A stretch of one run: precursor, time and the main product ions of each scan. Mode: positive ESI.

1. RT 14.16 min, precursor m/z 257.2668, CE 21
- 128.156 = 9
- 158.799 = 8
- 195.012 = 22
- 196.005 = 19
- 248.031 = 10
- 257.267 = 999

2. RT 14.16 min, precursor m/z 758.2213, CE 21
- 149.045 = 71
- 167.055 = 71
- 184.073 = 44
- 221.085 = 71
- 225.043 = 57
- 239.095 = 55
- 281.052 = 194
- 299.062 = 262
- 341.018 = 66
- 355.070 = 132
- 359.029 = 130
- 411.745 = 30
- 415.037 = 116
- 429.089 = 161
- 503.106 = 142
- 758.221 = 999

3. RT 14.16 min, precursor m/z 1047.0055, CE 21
- 117.019 = 38
- 150.816 = 41
- 220.191 = 37
- 630.023 = 41
- 1047.008 = 999

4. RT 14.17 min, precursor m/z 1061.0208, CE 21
- 155.865 = 50
- 189.998 = 54
- 410.798 = 54
- 635.076 = 65
- 690.594 = 55
- 1061.021 = 999

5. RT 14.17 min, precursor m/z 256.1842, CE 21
- 125.107 = 7
- 194.009 = 48
- 256.184 = 999

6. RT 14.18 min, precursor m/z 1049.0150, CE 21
- 175.887 = 124
- 250.851 = 107
- 389.408 = 134
- 1000.362 = 133
- 1049.024 = 999

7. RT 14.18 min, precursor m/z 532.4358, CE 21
- 95.104 = 305
- 140.872 = 347
- 142.123 = 999
- 367.120 = 375

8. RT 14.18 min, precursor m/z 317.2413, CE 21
- 53.939 = 114
- 87.998 = 105
- 102.128 = 999
- 205.080 = 111

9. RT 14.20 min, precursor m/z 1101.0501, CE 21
- 235.915 = 908
- 579.855 = 999
- 698.469 = 984
- 799.742 = 944
- 1004.182 = 968
- 1075.601 = 976

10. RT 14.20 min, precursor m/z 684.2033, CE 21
- 73.047 = 48
- 74.097 = 40
- 181.836 = 43
- 218.776 = 44
- 221.085 = 120
- 222.833 = 44
- 225.043 = 63
- 269.088 = 50
- 281.050 = 49
- 341.018 = 184
- 355.070 = 200
- 359.027 = 247
- 429.088 = 384
- 684.203 = 999

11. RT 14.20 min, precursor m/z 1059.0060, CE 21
- 179.797 = 27
- 338.718 = 22
- 371.457 = 31
- 408.887 = 28
- 474.933 = 23
- 519.151 = 24
- 634.432 = 24
- 808.007 = 24
- 907.196 = 27
- 1059.005 = 999

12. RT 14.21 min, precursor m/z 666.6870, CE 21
- 102.128 = 999
- 148.110 = 39
- 149.975 = 39
- 150.970 = 58
- 268.130 = 46
- 282.278 = 45
- 326.845 = 40
- 342.175 = 50
- 512.225 = 42
- 554.337 = 67
- 565.567 = 108
- 624.770 = 57
- 666.684 = 194

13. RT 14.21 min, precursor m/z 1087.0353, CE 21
- 248.046 = 63
- 327.184 = 79
- 492.080 = 59
- 526.508 = 59
- 1087.036 = 999

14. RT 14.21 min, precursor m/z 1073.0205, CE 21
- 158.173 = 42
- 211.255 = 45
- 292.817 = 42
- 757.350 = 58
- 959.359 = 47
- 1073.022 = 999

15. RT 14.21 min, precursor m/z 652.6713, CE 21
- 88.112 = 999
- 89.971 = 60
- 91.058 = 57
- 130.871 = 60
- 160.975 = 58
- 249.259 = 64
- 284.095 = 64
- 317.953 = 60
- 520.887 = 57
- 565.565 = 123
- 615.755 = 77
- 625.019 = 64
- 652.672 = 516

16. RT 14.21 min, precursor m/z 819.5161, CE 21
- 104.941 = 631
- 156.174 = 999
- 158.002 = 622
- 158.964 = 708
- 168.076 = 814
- 348.763 = 732
- 455.988 = 750
- 567.389 = 764
- 599.393 = 687
- 814.305 = 699

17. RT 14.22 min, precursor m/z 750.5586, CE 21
- 88.112 = 999
- 607.390 = 16
- 663.451 = 18
- 750.558 = 593

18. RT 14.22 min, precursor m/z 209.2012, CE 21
- 149.023 = 44
- 167.034 = 7
- 209.201 = 999

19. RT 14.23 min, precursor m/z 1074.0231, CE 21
- 169.130 = 61
- 178.218 = 70
- 186.991 = 66
- 190.065 = 65
- 296.230 = 62
- 426.696 = 86
- 495.819 = 70
- 521.897 = 62
- 591.659 = 81
- 680.243 = 71
- 1001.686 = 75
- 1034.744 = 69
- 1074.023 = 999

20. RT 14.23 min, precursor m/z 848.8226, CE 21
- 111.863 = 599
- 116.080 = 603
- 186.186 = 999
- 202.813 = 786
- 305.788 = 695

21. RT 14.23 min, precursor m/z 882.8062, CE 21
- 117.101 = 88
- 132.960 = 112
- 142.075 = 78
- 302.325 = 95
- 369.351 = 999
- 521.266 = 86
- 560.221 = 94
- 723.874 = 103
- 732.851 = 91
- 882.808 = 302

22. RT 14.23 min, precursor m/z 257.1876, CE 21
- 195.013 = 33
- 196.004 = 12
- 233.134 = 10
- 237.269 = 12
- 257.188 = 999

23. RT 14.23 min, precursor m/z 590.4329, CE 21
- 73.043 = 145
- 102.124 = 226
- 102.128 = 999
- 163.045 = 158
- 295.105 = 162
- 327.724 = 146
- 331.108 = 165
- 360.243 = 154
- 463.888 = 143
- 590.429 = 535

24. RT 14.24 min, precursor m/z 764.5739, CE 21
- 102.128 = 999
- 607.392 = 17
- 663.454 = 11
- 764.574 = 381

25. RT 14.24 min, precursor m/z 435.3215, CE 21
- 100.083 = 187
- 380.858 = 231
- 396.070 = 221
- 435.325 = 999

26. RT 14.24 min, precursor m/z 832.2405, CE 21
- 97.003 = 88
- 109.999 = 63
- 127.118 = 66
- 138.013 = 74
- 158.965 = 88
- 170.154 = 87
- 221.085 = 134
- 239.095 = 146
- 239.293 = 80
- 245.083 = 87
- 281.051 = 189
- 283.059 = 69
- 299.062 = 131
- 314.696 = 76
- 339.715 = 72
- 355.070 = 655
- 415.037 = 130
- 503.106 = 78
- 542.547 = 72
- 832.238 = 999

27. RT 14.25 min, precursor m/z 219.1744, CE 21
- 80.004 = 19
- 168.857 = 20
- 219.174 = 999

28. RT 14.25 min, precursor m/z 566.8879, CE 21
- 59.990 = 303
- 135.093 = 311
- 158.964 = 995
- 178.883 = 296
- 282.278 = 619
- 282.297 = 346
- 283.283 = 931
- 299.306 = 453
- 300.308 = 668
- 308.792 = 287
- 310.310 = 630
- 310.330 = 442
- 311.314 = 573
- 327.336 = 671
- 328.340 = 999
- 338.249 = 299
- 430.914 = 349
- 510.946 = 347

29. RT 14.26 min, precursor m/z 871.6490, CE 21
- 105.033 = 150
- 125.942 = 140
- 171.018 = 142
- 209.201 = 999
- 258.811 = 145
- 304.946 = 152
- 330.939 = 147
- 396.783 = 149
- 446.164 = 138
- 550.538 = 149
- 628.102 = 146
- 643.284 = 138
- 830.292 = 165

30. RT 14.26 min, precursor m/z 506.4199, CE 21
- 86.875 = 908
- 87.948 = 999
- 92.976 = 834
- 103.962 = 805
- 113.034 = 737
- 172.793 = 883

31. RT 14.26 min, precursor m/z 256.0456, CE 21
- 88.076 = 74
- 157.079 = 69
- 194.009 = 595
- 256.046 = 999

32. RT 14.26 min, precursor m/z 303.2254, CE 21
- 86.091 = 89
- 88.112 = 159
- 102.128 = 999

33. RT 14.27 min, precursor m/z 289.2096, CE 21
- 82.896 = 138
- 88.112 = 999
- 169.808 = 135
- 203.826 = 126
- 213.837 = 119

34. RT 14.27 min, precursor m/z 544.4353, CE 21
- 117.896 = 665
- 158.964 = 554
- 198.831 = 523
- 227.083 = 999
- 441.862 = 472

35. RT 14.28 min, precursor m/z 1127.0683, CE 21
- 159.852 = 88
- 174.939 = 123
- 245.179 = 88
- 331.710 = 86
- 512.220 = 89
- 576.055 = 97
- 744.955 = 91
- 821.575 = 103
- 844.809 = 89
- 1127.068 = 999

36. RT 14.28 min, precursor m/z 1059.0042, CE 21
- 185.868 = 919
- 210.886 = 859
- 481.951 = 909
- 586.181 = 999

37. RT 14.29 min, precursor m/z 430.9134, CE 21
- 57.966 = 32
- 60.081 = 126
- 64.978 = 108
- 158.964 = 999
- 172.116 = 31
- 311.295 = 35
- 353.718 = 33
- 430.915 = 211

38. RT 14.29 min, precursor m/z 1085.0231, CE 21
- 204.198 = 98
- 235.212 = 84
- 899.941 = 96
- 1085.021 = 999

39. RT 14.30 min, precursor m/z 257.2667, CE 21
- 103.956 = 9
- 112.969 = 9
- 195.013 = 25
- 245.787 = 9
- 257.267 = 999

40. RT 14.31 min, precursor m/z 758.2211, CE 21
- 184.073 = 138
- 221.085 = 71
- 225.044 = 73
- 281.050 = 157
- 299.062 = 333
- 341.019 = 77
- 347.986 = 34
- 355.070 = 143
- 359.028 = 166
- 415.036 = 108
- 429.089 = 126
- 496.918 = 31
- 503.107 = 108
- 713.698 = 34
- 758.221 = 999

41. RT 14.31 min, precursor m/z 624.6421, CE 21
- 80.948 = 110
- 88.112 = 999
- 94.984 = 60
- 155.101 = 69
- 195.237 = 65
- 202.089 = 124
- 221.085 = 92
- 235.208 = 57
- 239.095 = 70
- 295.103 = 85
- 299.306 = 110
- 537.536 = 83
- 565.565 = 219
- 624.635 = 569

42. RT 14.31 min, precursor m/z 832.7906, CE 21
- 143.981 = 96
- 149.045 = 145
- 221.085 = 129
- 239.094 = 138
- 271.903 = 112
- 281.050 = 221
- 299.061 = 292
- 322.822 = 113
- 355.070 = 999
- 356.072 = 301
- 359.027 = 138
- 369.350 = 935
- 415.037 = 133
- 523.345 = 108
- 696.847 = 142
- 713.689 = 107
- 797.902 = 109
- 825.556 = 114
- 832.782 = 163

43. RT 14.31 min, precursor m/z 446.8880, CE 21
- 80.002 = 384
- 149.023 = 488
- 174.938 = 999
- 278.084 = 433
- 414.184 = 326

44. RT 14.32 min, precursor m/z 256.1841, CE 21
- 125.107 = 6
- 194.009 = 49
- 256.184 = 999

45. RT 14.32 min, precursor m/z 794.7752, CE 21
- 132.139 = 302
- 144.844 = 162
- 177.187 = 164
- 270.927 = 177
- 284.823 = 168
- 347.872 = 191
- 369.352 = 999
- 706.262 = 172

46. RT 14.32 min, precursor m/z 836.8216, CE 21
- 102.127 = 914
- 246.916 = 901
- 257.945 = 966
- 352.122 = 971
- 369.428 = 887
- 404.254 = 901
- 613.393 = 947
- 656.521 = 999
- 688.095 = 880

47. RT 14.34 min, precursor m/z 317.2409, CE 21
- 88.926 = 84
- 102.128 = 999
- 217.205 = 88
- 299.163 = 83
- 312.137 = 96

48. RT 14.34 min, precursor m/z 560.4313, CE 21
- 130.013 = 458
- 158.964 = 903
- 170.154 = 999
- 327.987 = 427
- 341.779 = 565
- 518.448 = 578

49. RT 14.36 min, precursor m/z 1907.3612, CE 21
- 153.972 = 803
- 199.023 = 888
- 205.585 = 933
- 247.168 = 915
- 254.872 = 906
- 301.468 = 963
- 330.392 = 999
- 572.001 = 931
- 575.715 = 923
- 681.379 = 916

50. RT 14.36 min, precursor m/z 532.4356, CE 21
- 142.122 = 999
- 296.141 = 242
- 342.749 = 277
- 428.378 = 340

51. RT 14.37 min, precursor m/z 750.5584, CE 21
- 88.112 = 999
- 551.328 = 10
- 607.391 = 18
- 663.454 = 16
- 750.558 = 598

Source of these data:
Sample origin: Homo sapiens; human cytomegalovirus
Mass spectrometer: Thermo Orbitrap Exploris 240
Study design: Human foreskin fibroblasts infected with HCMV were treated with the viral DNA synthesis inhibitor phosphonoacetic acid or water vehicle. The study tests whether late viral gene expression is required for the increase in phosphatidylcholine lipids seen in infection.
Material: cultured primary fibroblast cells
Strain: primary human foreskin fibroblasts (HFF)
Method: positive mode, reversed phase C18
Treatment: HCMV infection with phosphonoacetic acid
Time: 72 hours post infection
Dose: 100 ug/mL
Dataset: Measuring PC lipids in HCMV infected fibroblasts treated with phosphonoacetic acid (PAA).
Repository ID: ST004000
